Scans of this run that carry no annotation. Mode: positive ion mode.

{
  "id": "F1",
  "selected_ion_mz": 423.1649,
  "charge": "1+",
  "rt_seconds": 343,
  "productMz": [83.049, 107.086, 109.065, 145.101, 157.101, 171.117, 183.116, 187.112, 213.128, 243.138, 271.134, 285.149, 295.133, 299.128, 313.144, 341.141, 341.172, 345.134, 359.147, 359.187, 369.132, 369.170, 377.158, 387.136, 387.188, 405.146, 405.200, 423.160],
  "int": [17.11, 18.90, 18.01, 16.76, 16.78, 17.36, 17.63, 19.31, 17.33, 18.75, 16.87, 19.06, 20.74, 22.63, 30.03, 28.86, 27.39, 17.20, 32.25, 24.23, 18.27, 16.82, 25.07, 24.54, 24.83, 28.15, 31.47, 100.00]
}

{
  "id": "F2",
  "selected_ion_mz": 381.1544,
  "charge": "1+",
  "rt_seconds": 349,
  "productMz": [157.101, 159.117, 171.117, 173.096, 187.112, 197.133, 201.127, 215.107, 227.142, 229.123, 243.139, 257.118, 257.154, 271.133, 271.169, 275.128, 289.144, 299.128, 299.164, 303.123, 317.139, 317.175, 327.159, 335.149, 345.133, 345.171, 363.143, 363.181],
  "int": [41.88, 40.97, 46.70, 45.44, 44.02, 44.62, 40.23, 45.42, 43.42, 62.76, 45.90, 48.60, 40.66, 88.10, 53.59, 48.43, 45.93, 80.75, 69.70, 40.23, 97.61, 74.60, 41.29, 75.91, 79.90, 70.44, 100.00, 80.24]
}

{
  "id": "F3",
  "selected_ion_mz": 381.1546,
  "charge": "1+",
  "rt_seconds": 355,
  "productMz": [119.086, 157.101, 161.096, 171.117, 203.107, 215.107, 217.122, 229.122, 243.138, 257.118, 257.153, 271.134, 271.168, 273.149, 275.128, 289.143, 299.128, 299.164, 303.159, 317.139, 317.175, 327.160, 335.149, 345.133, 345.170, 363.144, 363.181, 381.149],
  "int": [39.70, 33.47, 36.89, 36.45, 33.47, 34.38, 34.52, 42.94, 49.73, 46.70, 35.55, 51.32, 44.85, 36.08, 37.08, 47.19, 56.74, 58.06, 33.37, 100.00, 72.36, 38.50, 41.43, 62.11, 71.53, 67.68, 74.95, 91.41]
}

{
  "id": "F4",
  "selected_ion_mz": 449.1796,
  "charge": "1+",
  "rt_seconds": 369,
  "productMz": [83.049, 95.086, 105.070, 107.085, 109.065, 119.086, 133.101, 135.081, 145.101, 159.081, 159.117, 161.096, 177.091, 183.117, 211.112, 239.144, 283.133, 325.142, 339.159, 357.171, 367.191, 385.161, 403.175, 413.160, 413.201, 431.161, 431.216, 449.177],
  "int": [9.73, 9.66, 10.50, 11.38, 9.77, 12.37, 9.21, 9.17, 11.33, 9.78, 9.42, 12.10, 8.86, 12.71, 9.83, 9.49, 9.53, 9.70, 13.06, 9.88, 10.41, 22.88, 10.65, 13.09, 10.51, 24.01, 10.79, 100.00]
}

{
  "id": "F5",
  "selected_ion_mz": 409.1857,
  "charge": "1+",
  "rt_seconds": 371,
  "productMz": [109.065, 135.080, 157.101, 171.117, 173.096, 187.112, 189.092, 215.107, 217.122, 229.122, 271.136, 271.168, 281.154, 285.149, 299.164, 303.159, 327.159, 331.153, 345.170, 349.166, 355.154, 363.141, 363.181, 373.165, 374.168, 391.175, 392.178, 409.191],
  "int": [26.73, 24.12, 24.74, 25.46, 25.78, 22.96, 24.26, 27.29, 23.68, 26.39, 28.17, 32.57, 24.98, 39.92, 37.57, 25.42, 64.99, 24.89, 70.26, 22.94, 24.94, 24.41, 25.02, 78.91, 27.32, 71.34, 31.35, 100.00]
}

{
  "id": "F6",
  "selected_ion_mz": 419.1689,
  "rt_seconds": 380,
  "productMz": [93.070, 107.085, 109.065, 119.086, 121.101, 123.080, 133.101, 145.101, 157.101, 169.101, 173.096, 281.153, 295.133, 295.169, 311.164, 313.179, 327.159, 337.180, 355.153, 355.188, 357.167, 373.163, 375.177, 383.147, 383.189, 401.152, 401.204, 419.167],
  "int": [5.13, 5.04, 6.84, 7.90, 5.32, 5.06, 5.19, 5.34, 6.23, 5.87, 6.04, 7.23, 5.51, 5.78, 4.93, 5.20, 4.98, 7.23, 8.23, 8.00, 5.26, 6.63, 4.99, 6.44, 8.11, 15.11, 10.41, 100.00]
}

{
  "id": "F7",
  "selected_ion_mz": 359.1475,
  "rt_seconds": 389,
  "productMz": [107.086, 109.065, 133.101, 145.101, 157.101, 159.117, 169.101, 185.133, 199.111, 211.112, 221.133, 225.127, 253.159, 267.138, 269.153, 271.169, 285.149, 295.134, 295.170, 299.165, 313.143, 313.181, 315.157, 323.127, 323.165, 341.137, 341.176, 359.147],
  "int": [2.90, 3.79, 3.44, 2.95, 3.12, 2.86, 3.67, 3.01, 2.99, 3.02, 3.10, 3.23, 3.36, 3.95, 3.38, 3.03, 3.41, 3.72, 3.55, 4.52, 5.85, 6.41, 3.09, 3.68, 3.70, 7.45, 9.79, 100.00]
}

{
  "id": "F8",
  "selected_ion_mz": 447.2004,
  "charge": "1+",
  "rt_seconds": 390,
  "productMz": [81.070, 83.049, 93.070, 95.086, 107.086, 109.065, 119.086, 121.101, 123.081, 135.081, 147.117, 157.102, 161.096, 173.096, 177.091, 189.091, 195.117, 197.132, 201.092, 295.169, 337.180, 355.191, 365.173, 383.186, 385.200, 387.180, 401.199, 429.193],
  "int": [38.45, 42.86, 37.64, 44.74, 58.47, 34.36, 45.72, 36.89, 36.53, 50.29, 36.05, 49.45, 47.27, 36.08, 34.07, 36.31, 35.07, 51.14, 36.63, 47.05, 44.81, 41.40, 78.59, 98.31, 38.45, 42.54, 39.45, 100.00]
}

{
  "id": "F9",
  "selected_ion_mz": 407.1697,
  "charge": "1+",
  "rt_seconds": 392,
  "productMz": [105.070, 107.085, 119.086, 121.101, 135.080, 145.101, 159.117, 161.096, 163.075, 171.116, 173.095, 269.154, 297.147, 297.184, 301.142, 315.157, 325.142, 325.174, 329.137, 329.175, 343.152, 343.190, 361.163, 371.144, 371.188, 389.154, 389.203, 407.165],
  "int": [10.22, 9.58, 11.54, 11.71, 9.23, 10.22, 9.94, 10.24, 9.33, 10.93, 10.49, 16.11, 17.05, 11.00, 9.47, 17.21, 14.84, 14.99, 10.53, 10.45, 23.73, 18.20, 17.98, 11.76, 17.98, 26.66, 13.68, 100.00]
}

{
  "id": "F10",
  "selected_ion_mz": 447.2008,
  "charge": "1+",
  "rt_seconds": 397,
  "productMz": [93.070, 105.070, 107.086, 109.065, 119.086, 133.101, 143.085, 145.101, 157.101, 185.132, 187.112, 195.117, 199.113, 209.133, 213.127, 235.149, 337.179, 339.197, 341.176, 365.175, 383.185, 383.226, 385.199, 401.194, 411.180, 411.223, 429.190, 429.235],
  "int": [52.59, 57.21, 61.39, 65.27, 58.10, 85.78, 55.85, 51.05, 53.61, 51.67, 63.61, 47.76, 46.87, 48.37, 47.62, 47.59, 50.75, 47.14, 49.46, 66.73, 84.49, 48.06, 53.50, 61.94, 70.48, 50.75, 100.00, 55.34]
}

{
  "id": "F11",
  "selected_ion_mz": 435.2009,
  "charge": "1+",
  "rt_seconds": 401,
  "productMz": [81.070, 107.085, 109.065, 119.086, 121.101, 123.080, 133.101, 135.081, 137.096, 157.101, 159.117, 161.096, 187.111, 195.117, 197.133, 229.122, 241.123, 279.138, 283.169, 311.164, 325.180, 353.175, 357.169, 371.186, 381.169, 389.197, 399.179, 417.192],
  "int": [42.55, 44.63, 40.02, 44.21, 36.34, 54.31, 34.35, 54.48, 35.84, 50.77, 40.62, 36.91, 38.27, 34.77, 36.55, 38.39, 41.63, 35.78, 51.84, 56.21, 52.35, 70.78, 45.25, 92.64, 41.15, 43.29, 93.82, 100.00]
}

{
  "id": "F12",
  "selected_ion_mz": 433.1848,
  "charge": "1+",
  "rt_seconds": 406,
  "productMz": [93.070, 95.086, 107.086, 119.085, 135.080, 161.096, 171.117, 173.096, 183.116, 197.132, 211.112, 267.138, 281.153, 309.184, 323.163, 327.158, 341.175, 351.158, 351.197, 369.168, 369.207, 371.183, 387.180, 397.162, 397.203, 415.168, 415.217, 433.183],
  "int": [5.97, 6.07, 7.24, 6.63, 6.35, 5.52, 5.36, 7.21, 6.09, 5.50, 5.80, 5.44, 6.90, 5.32, 6.02, 6.40, 5.58, 6.06, 7.23, 11.53, 6.71, 6.07, 7.53, 7.94, 7.54, 17.44, 7.21, 100.00]
}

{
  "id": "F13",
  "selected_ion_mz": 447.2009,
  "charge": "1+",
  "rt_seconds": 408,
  "productMz": [83.049, 93.070, 95.086, 105.070, 109.065, 121.101, 123.081, 133.101, 135.081, 147.081, 147.117, 157.101, 159.080, 159.117, 161.096, 173.096, 173.133, 209.133, 227.107, 249.165, 337.180, 341.175, 355.191, 365.174, 383.184, 385.201, 411.177, 429.188],
  "int": [34.32, 42.55, 53.27, 37.25, 50.70, 43.56, 42.08, 44.42, 34.42, 35.46, 34.35, 36.97, 35.80, 42.29, 37.69, 49.97, 34.89, 41.72, 34.94, 37.12, 46.96, 36.63, 44.37, 44.47, 45.48, 42.83, 36.99, 100.00]
}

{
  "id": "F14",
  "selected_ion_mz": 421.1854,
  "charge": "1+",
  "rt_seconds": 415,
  "productMz": [93.070, 107.086, 119.086, 121.101, 123.080, 131.086, 145.101, 149.097, 157.102, 159.117, 161.097, 171.117, 173.133, 203.107, 211.112, 269.154, 297.149, 311.165, 329.176, 339.159, 357.169, 357.207, 375.180, 385.164, 385.209, 403.170, 403.215, 421.183],
  "int": [12.37, 16.66, 17.90, 16.60, 12.54, 11.43, 11.53, 11.36, 13.20, 13.20, 11.59, 11.07, 10.97, 12.16, 12.42, 14.20, 12.84, 18.91, 11.43, 13.78, 21.79, 11.13, 16.91, 16.19, 18.42, 28.96, 12.57, 100.00]
}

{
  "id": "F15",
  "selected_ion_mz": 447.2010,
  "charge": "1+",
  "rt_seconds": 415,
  "productMz": [95.086, 105.070, 109.065, 119.086, 123.081, 133.101, 157.101, 161.096, 169.101, 171.117, 183.117, 203.106, 211.112, 215.108, 323.165, 337.180, 337.217, 365.175, 369.169, 383.184, 383.225, 385.201, 401.197, 411.176, 411.218, 429.191, 429.236, 447.206],
  "int": [11.33, 7.72, 7.54, 11.85, 9.20, 9.16, 10.55, 8.58, 7.39, 7.87, 7.52, 7.38, 7.61, 7.47, 8.17, 10.54, 7.42, 10.20, 7.83, 10.87, 7.79, 8.52, 8.66, 8.03, 11.40, 14.81, 9.24, 100.00]
}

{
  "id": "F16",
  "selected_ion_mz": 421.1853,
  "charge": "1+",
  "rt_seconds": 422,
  "productMz": [95.049, 95.086, 107.086, 119.086, 123.081, 133.101, 135.081, 145.101, 157.101, 159.117, 171.117, 173.096, 213.127, 255.140, 283.133, 297.149, 311.165, 329.174, 339.159, 339.197, 357.170, 357.207, 375.178, 385.163, 385.202, 403.169, 403.221, 421.182],
  "int": [13.38, 11.87, 12.96, 17.47, 10.60, 10.61, 13.29, 11.96, 13.32, 10.60, 15.72, 14.21, 13.26, 12.34, 11.00, 12.84, 15.15, 12.94, 16.31, 17.86, 18.41, 17.40, 20.74, 18.14, 18.46, 34.33, 19.12, 100.00]
}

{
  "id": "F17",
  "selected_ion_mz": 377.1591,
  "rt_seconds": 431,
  "productMz": [95.086, 107.085, 109.065, 133.101, 145.101, 157.101, 159.117, 171.117, 173.097, 187.112, 197.132, 243.138, 257.154, 271.170, 285.149, 285.184, 295.133, 295.169, 299.165, 313.144, 313.180, 317.175, 331.154, 331.191, 341.175, 359.148, 359.186, 377.157],
  "int": [13.13, 14.47, 14.26, 12.30, 14.71, 14.45, 14.07, 15.00, 13.60, 12.21, 13.17, 16.81, 11.98, 13.49, 15.89, 16.92, 14.31, 14.01, 12.82, 19.30, 37.28, 11.93, 18.25, 22.85, 30.86, 31.40, 32.52, 100.00]
}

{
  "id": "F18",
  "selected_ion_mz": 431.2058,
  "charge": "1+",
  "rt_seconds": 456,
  "productMz": [81.070, 93.070, 95.049, 97.065, 107.086, 109.101, 119.086, 121.101, 145.101, 147.116, 157.101, 169.101, 173.096, 185.096, 209.132, 241.122, 265.158, 281.154, 295.169, 307.169, 349.180, 353.174, 367.229, 385.201, 395.185, 413.194, 413.242, 431.211],
  "int": [8.37, 7.26, 7.93, 8.79, 12.34, 7.40, 13.29, 10.69, 7.30, 7.31, 9.13, 10.24, 7.54, 10.19, 8.11, 8.09, 7.53, 7.24, 7.42, 11.66, 9.49, 7.90, 9.27, 11.41, 7.34, 24.45, 8.06, 100.00]
}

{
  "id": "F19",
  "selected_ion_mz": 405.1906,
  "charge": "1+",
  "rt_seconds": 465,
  "productMz": [81.070, 95.085, 105.070, 107.086, 109.065, 119.086, 121.101, 133.101, 157.101, 159.117, 223.149, 225.128, 229.123, 277.216, 295.170, 313.179, 323.164, 323.200, 341.175, 341.211, 343.190, 345.169, 359.186, 369.170, 369.209, 387.181, 387.216, 405.188],
  "int": [11.83, 10.10, 9.14, 10.24, 8.98, 10.20, 13.94, 14.39, 15.04, 11.19, 8.88, 9.39, 10.60, 13.11, 12.34, 10.16, 12.10, 9.25, 21.44, 10.74, 9.66, 9.92, 16.76, 13.87, 10.33, 20.23, 19.70, 100.00]
}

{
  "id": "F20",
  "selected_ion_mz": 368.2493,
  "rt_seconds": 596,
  "productMz": [109.102, 325.155, 333.206, 338.162, 352.179, 353.186, 368.250],
  "int": [2.11, 2.78, 2.45, 3.41, 5.79, 22.91, 100.00]
}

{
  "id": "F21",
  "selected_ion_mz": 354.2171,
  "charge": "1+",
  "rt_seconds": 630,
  "productMz": [178.120, 192.100, 318.241, 354.217],
  "int": [7.65, 13.71, 100.00, 28.15]
}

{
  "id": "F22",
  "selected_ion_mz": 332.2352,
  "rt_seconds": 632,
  "productMz": [91.054, 119.086, 240.269],
  "int": [100.00, 6.22, 61.30]
}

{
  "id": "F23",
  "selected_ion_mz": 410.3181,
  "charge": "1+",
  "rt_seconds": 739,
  "productMz": [283.170, 339.232, 354.256, 395.295, 410.318],
  "int": [15.88, 100.00, 46.80, 67.63, 67.24]
}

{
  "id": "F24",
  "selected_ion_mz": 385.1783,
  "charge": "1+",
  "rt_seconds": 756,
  "productMz": [78.010, 81.070, 123.042, 137.058, 255.122, 324.327, 385.179],
  "int": [3.57, 3.16, 11.99, 4.06, 5.49, 45.26, 100.00]
}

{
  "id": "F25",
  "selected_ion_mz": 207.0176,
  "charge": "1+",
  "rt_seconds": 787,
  "productMz": [115.964, 116.972, 133.975, 138.980, 156.991, 165.991, 184.002, 207.018],
  "int": [100.00, 8.14, 47.05, 2.19, 11.54, 7.49, 14.21, 2.49]
}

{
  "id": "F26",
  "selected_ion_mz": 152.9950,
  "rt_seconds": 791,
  "productMz": [79.997, 88.004, 88.023, 88.953, 89.002, 97.010, 98.007, 98.017, 100.014, 101.011, 102.022, 106.963, 109.020, 111.020, 111.968, 112.018, 115.964, 117.960, 118.968, 127.990, 129.979, 130.017, 133.975, 135.970, 140.976, 152.995],
  "int": [8.93, 18.13, 3.25, 13.70, 100.00, 7.27, 51.27, 9.77, 33.94, 14.75, 2.89, 2.71, 4.93, 6.76, 60.30, 47.29, 5.70, 32.67, 5.41, 3.09, 32.01, 5.24, 3.79, 17.63, 11.09, 4.32]
}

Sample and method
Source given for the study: environmental samples
Mass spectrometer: Q Exactive
Preparation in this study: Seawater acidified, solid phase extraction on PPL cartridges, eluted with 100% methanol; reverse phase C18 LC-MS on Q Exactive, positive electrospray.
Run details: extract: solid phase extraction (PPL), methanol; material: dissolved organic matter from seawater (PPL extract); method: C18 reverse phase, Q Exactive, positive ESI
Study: Lab ETNP 2017 and 2018
Repository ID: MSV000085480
